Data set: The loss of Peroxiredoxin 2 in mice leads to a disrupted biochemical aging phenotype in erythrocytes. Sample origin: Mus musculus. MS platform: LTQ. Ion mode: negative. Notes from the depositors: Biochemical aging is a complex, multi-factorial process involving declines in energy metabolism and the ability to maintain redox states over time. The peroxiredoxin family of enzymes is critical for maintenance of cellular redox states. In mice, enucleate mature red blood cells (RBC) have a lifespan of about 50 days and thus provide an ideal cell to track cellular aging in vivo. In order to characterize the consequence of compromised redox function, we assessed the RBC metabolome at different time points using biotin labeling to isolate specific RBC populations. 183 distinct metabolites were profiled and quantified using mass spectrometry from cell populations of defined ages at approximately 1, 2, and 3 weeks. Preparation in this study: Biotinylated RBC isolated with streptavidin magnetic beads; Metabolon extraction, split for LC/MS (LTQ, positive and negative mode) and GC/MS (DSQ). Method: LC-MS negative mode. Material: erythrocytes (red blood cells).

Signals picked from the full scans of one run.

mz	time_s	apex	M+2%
297.3	316	9.9e4	-
296.4	316	6.4e4	-
250.4	316	2.8e4	-
397.3	316	2.5e4	-
225.2	317	4.1e4	-
582.0	317	3.5e4	-
274.0	317	2.3e4	-
258.3	317	2.0e4	-
134.2	317	1.8e4	-
213.2	317	2.1e7	1
426.8	317	8.4e5	4
258.9	317	2.8e5	-
426.0	317	4.5e4	-
328.1	317	2.7e4	-
334.5	317	2.2e4	-
494.9	317	2.0e4	-
362.5	317	2.0e4	-
205.1	317	1.9e4	-
439.4	317	1.8e4	-
310.3	318	5.1e4	-
568.0	318	4.5e4	-
328.4	318	3.1e4	-
819.3	318	3.0e4	-
169.3	318	1.9e4	-
299.3	318	1.1e5	-
347.3	318	9.0e4	7
384.9	318	5.8e4	-
582.1	318	2.5e4	-
832.1	318	1.8e4	-
338.8	319	1.4e5	-
298.3	319	2.4e4	-
409.3	319	6.2e4	18
399.1	319	4.8e4	-
359.2	319	4.2e4	-
383.0	319	3.3e4	-
275.3	319	2.1e4	-
385.2	319	2.3e5	5
311.3	319	1.7e5	15
372.7	319	6.8e4	12
456.9	319	2.4e4	-
324.3	320	5.2e4	-
365.4	320	4.0e4	-
428.8	320	3.9e4	-
421.3	320	8.6e4	24
239.3	320	4.5e4	-
321.4	320	2.5e4	-
467.4	320	1.7e4	-
254.4	321	1.4e7	2
253.5	321	4.3e6	-
252.5	321	7.3e5	-
509.4	321	3.9e5	4
508.4	321	3.7e5	-
251.6	321	2.2e5	-
300.2	321	1.6e5	-
506.3	321	5.0e4	-
113.1	321	3.0e4	-
366.4	321	2.2e4	-
764.5	321	2.0e4	-
249.3	321	2.0e4	-
505.3	321	1.7e4	-
291.3	321	1.3e5	-
482.1	321	5.4e4	19
151.1	321	3.5e4	-
506.7	321	3.0e4	-
338.3	321	2.8e4	-
250.3	321	2.2e4	-
227.3	322	1.5e6	2
352.8	322	1.3e5	-
497.3	322	2.4e4	-
277.2	322	3.3e5	-
301.3	322	2.3e5	-
248.3	322	2.5e4	-
325.3	323	2.5e5	-
507.3	323	5.3e4	-
386.8	323	4.7e4	-
568.2	323	1.3e5	-
293.3	323	3.3e4	-
544.2	323	2.3e5	7
397.7	324	3.6e4	-
430.4	324	3.5e4	-
520.3	324	2.5e4	-
243.3	324	2.2e4	-
398.8	324	1.8e5	-
354.9	324	1.0e5	-
366.8	324	7.3e4	-
429.4	324	6.4e4	-
271.4	324	4.6e4	-
270.5	324	4.5e4	-
106.2	324	3.6e4	-
489.4	324	2.1e4	-
305.3	325	9.5e4	16
106.7	325	8.1e4	-
270.4	325	4.8e4	-
241.3	325	6.8e5	-
302.6	325	9.5e4	-
481.3	325	4.0e5	7
327.3	325	1.7e5	-
343.3	325	3.3e4	-
338.7	325	2.7e4	-
600.3	325	1.6e4	-
303.3	326	1.1e6	-
394.3	326	6.7e4	-
398.3	326	4.6e4	-
396.3	326	2.7e4	-
279.3	326	1.1e6	-
339.3	326	1.2e5	16
400.9	326	3.5e4	-
439.3	326	3.0e4	-
349.3	326	2.2e4	-
357.3	326	1.7e4	-
809.4	326	5.0e4	-
315.2	326	2.2e4	-
496.3	327	2.7e4	-
471.4	327	1.7e4	-
267.3	327	9.5e4	-
329.3	327	3.9e4	-
380.5	328	3.2e4	-
289.1	328	2.0e4	-
286.5	328	7.2e5	4
808.4	328	8.7e4	-
285.5	328	1.8e5	-
489.3	328	1.5e5	11
522.3	328	1.1e5	-
221.2	328	5.3e4	-
381.4	328	1.9e4	-
402.3	329	1.3e5	-
305.4	329	5.7e4	-
468.9	329	2.9e4	-
300.3	329	2.7e4	-
229.3	329	2.4e4	-
419.8	329	1.7e4	-
255.3	329	9.1e6	2
473.4	329	1.1e6	6
510.9	329	5.3e5	5
301.1	329	1.4e5	-
534.3	329	1.0e5	-
535.0	329	6.1e4	22
568.2	329	6.0e4	-
778.4	329	5.6e4	28
509.4	329	3.3e4	-
587.2	329	2.5e4	-
252.7	329	2.2e4	-
425.3	329	2.0e4	-
584.1	330	4.2e5	7
534.8	330	1.4e5	10
598.0	330	7.0e5	9
583.5	330	4.4e4	-
559.5	330	3.9e4	-
395.5	330	3.4e4	-
558.3	330	2.2e4	-
232.3	331	9.2e4	7
562.9	331	3.6e4	15
281.3	331	2.4e6	-
327.0	331	7.1e4	-
489.2	331	3.5e4	-
562.7	331	2.9e4	-
243.3	331	2.3e4	-
563.5	331	2.2e4	-
373.3	331	1.8e4	-
886.4	331	2.4e4	-
269.3	332	3.8e5	6
331.3	332	2.0e5	-
379.4	332	1.8e4	-
345.3	332	2.7e5	-
351.3	332	2.2e5	-
299.4	332	5.8e4	-
359.2	332	3.5e4	-
760.6	332	2.5e4	-
341.3	332	1.8e4	-
302.5	332	4.1e5	-
301.5	332	1.1e5	-
446.5	332	6.5e4	-
862.4	332	3.1e4	-
717.6	332	2.8e4	-
300.5	332	2.5e4	-
517.5	332	1.8e4	-
246.3	333	4.9e4	-
175.1	333	2.5e4	-
333.4	333	2.6e4	-
307.3	334	1.1e5	-
248.2	334	1.0e5	-
759.5	334	4.3e4	-
372.4	334	1.7e4	-
646.6	334	2.6e4	-
205.2	335	6.3e5	3
445.4	335	1.5e5	-
500.3	335	9.3e4	-
339.3	335	4.5e4	-
295.3	335	3.5e4	-
314.6	335	3.2e4	-
524.3	335	1.8e5	-
403.4	335	8.9e4	25
346.4	335	7.9e4	-
450.3	335	1.7e4	-
599.4	335	7.5e4	-
623.9	335	1.9e4	-
102.2	336	1.8e4	-
624.3	336	1.7e4	-
649.7	336	3.1e4	-
103.2	336	3.0e4	-
479.3	336	1.9e4	-
395.5	336	1.9e4	-
109.1	336	1.8e4	-
321.6	337	9.1e4	-
185.2	337	4.9e4	-
443.4	337	4.6e4	-
528.2	337	3.5e4	-
416.3	337	3.3e4	-
664.7	337	3.0e4	-
377.5	337	2.2e4	-
394.6	337	2.1e4	-
411.4	337	2.0e4	-
877.4	337	1.6e4	-
318.6	337	2.9e7	2
317.8	337	7.9e6	-
637.5	337	5.2e6	6
636.5	337	2.7e6	-
316.7	337	9.6e5	-
635.6	337	7.7e5	-
364.3	337	4.7e5	10
634.6	337	1.3e5	-
315.7	337	9.3e4	-
835.4	337	7.3e4	-
379.3	337	4.2e4	-
378.0	337	3.3e4	-
664.2	337	2.9e4	-
131.2	337	2.6e4	-
765.5	337	2.6e4	-
415.4	337	2.5e4	-
482.7	337	2.4e4	-
478.8	337	2.3e4	-
353.4	337	2.3e4	-
380.2	337	2.3e4	-
401.3	337	2.2e4	-
441.5	337	2.1e4	-
134.2	337	2.1e4	-
363.4	337	2.6e5	-
500.3	337	1.1e5	5
659.8	337	3.4e4	-
483.4	337	2.7e4	-
431.2	337	2.6e4	-
408.2	337	2.3e4	-
372.8	337	2.2e4	-
338.3	337	2.2e4	-
598.4	337	2.1e4	-
417.3	337	1.9e4	-
381.3	337	1.9e4	-
99.2	337	1.8e4	-
533.2	337	1.8e4	-
574.5	337	1.8e4	-
764.5	337	1.7e4	-
794.7	337	1.7e4	-
354.5	337	1.6e4	-
440.4	338	2.1e4	-
325.3	338	2.1e4	-
407.5	338	2.1e4	-
740.3	338	2.0e4	-
361.2	338	2.0e4	-
602.1	338	2.6e5	-
601.3	338	9.4e4	-
405.4	338	2.4e4	-
241.8	338	2.2e4	-
566.1	339	9.3e4	-
476.4	339	4.5e4	-
303.3	339	2.2e4	-
469.1	339	2.0e4	-
328.2	339	2.0e4	-
538.6	339	1.8e4	-
283.3	339	7.8e6	2
566.9	339	5.5e5	-
834.4	339	1.9e5	-
329.0	339	1.4e5	-
198.1	339	4.0e4	-
200.2	339	2.2e4	-
822.2	339	2.1e4	-
729.2	339	1.6e4	-
301.1	339	2.0e4	-
833.6	340	7.1e4	-
821.2	340	2.4e4	-
446.5	341	5.3e4	-
789.6	341	2.5e4	-
819.6	341	1.9e4	-
309.4	341	6.3e4	-
252.7	341	1.9e4	-
496.2	342	2.1e4	-
496.8	342	6.4e4	-
453.2	342	3.7e4	-
514.5	342	2.6e4	-
454.4	342	2.1e4	25
528.9	342	1.8e4	-
328.6	342	1.7e4	-
528.3	343	2.7e4	-
820.2	343	4.8e4	-
836.3	343	3.3e4	-
219.2	344	1.9e5	4
334.6	344	3.4e4	-
333.4	344	2.5e4	-
478.3	344	2.4e4	-
355.3	344	2.3e4	-
339.4	344	1.9e4	-
717.6	345	2.8e4	-
452.3	345	8.4e4	-
860.9	345	1.6e4	-
445.4	346	1.3e5	-
833.6	346	9.5e4	-
297.4	346	6.1e4	-
293.3	346	3.1e4	-
594.1	346	2.8e4	-
560.6	346	2.4e4	-
580.1	346	1.9e4	-
331.3	347	1.6e5	-
245.3	347	3.7e4	-
857.1	347	2.8e4	-
443.2	347	2.5e4	-
718.6	347	2.4e4	-
810.4	347	2.5e5	-
346.4	347	7.6e4	-
423.3	347	2.0e4	-
329.2	348	3.8e4	-
517.5	348	2.0e4	-
106.9	348	7.5e4	-
478.3	348	1.5e5	7
618.0	349	2.5e4	-
627.3	349	1.7e4	-
711.0	349	1.1e5	12
812.4	349	4.1e4	-
559.5	349	3.9e4	-
106.2	349	3.0e4	-
843.1	349	2.0e4	-
856.0	350	5.5e4	-
172.3	350	4.9e4	-
696.8	350	2.6e4	-
710.5	350	3.3e4	-
536.6	350	2.9e4	-
860.3	350	2.2e4	-
593.9	351	1.8e5	8
580.0	351	7.3e4	16
763.1	351	4.3e4	-
842.1	351	2.7e4	-
393.5	351	2.1e4	-
350.6	351	6.7e4	16
856.3	351	4.7e4	-
564.5	351	2.4e4	-
328.7	351	1.7e4	-
777.1	351	5.6e4	-
349.7	351	2.2e4	-
436.4	352	3.6e4	-
146.1	352	2.2e4	-
649.7	352	2.1e4	-
345.4	353	2.6e5	-
400.7	353	1.9e4	-
311.4	354	1.7e5	9
778.1	354	2.7e4	-
776.5	354	2.1e4	-
186.1	355	4.3e4	-
556.0	355	4.1e4	-
570.0	355	5.7e4	-
834.4	355	5.5e4	-
833.5	355	3.8e4	-
766.5	355	2.4e4	-
462.4	355	1.9e4	-
870.3	356	1.9e4	-
885.6	356	1.1e5	26
367.4	357	7.4e4	-
473.7	357	3.8e4	-
584.0	357	3.2e4	-
102.2	357	2.2e4	-
135.1	357	3.6e4	-
846.5	358	4.3e4	-
861.1	358	2.9e4	-
106.4	359	4.3e4	-
596.0	359	2.0e4	-
646.7	359	1.8e4	-
381.5	359	5.2e4	16
649.7	359	2.1e4	-
836.2	359	1.9e4	-
119.1	360	3.6e4	-
480.3	361	1.0e5	9
400.8	361	9.2e4	-
555.5	361	7.7e4	-
339.3	361	4.3e4	-
143.1	361	3.9e4	-
356.9	361	3.5e4	-
340.4	361	1.8e4	-
570.0	361	7.9e5	8
556.1	361	3.4e5	6
569.3	361	1.0e5	-
540.2	361	6.1e4	-
530.2	361	2.1e4	-
400.3	361	3.7e4	-
639.6	361	2.2e4	-
761.7	362	1.6e4	-
846.2	362	2.2e4	-
124.1	362	6.8e4	-
184.1	362	4.3e4	-
183.2	362	3.1e4	-
860.1	363	3.6e4	-
875.6	363	3.1e4	-
137.1	363	2.1e4	-
480.3	364	1.2e5	-
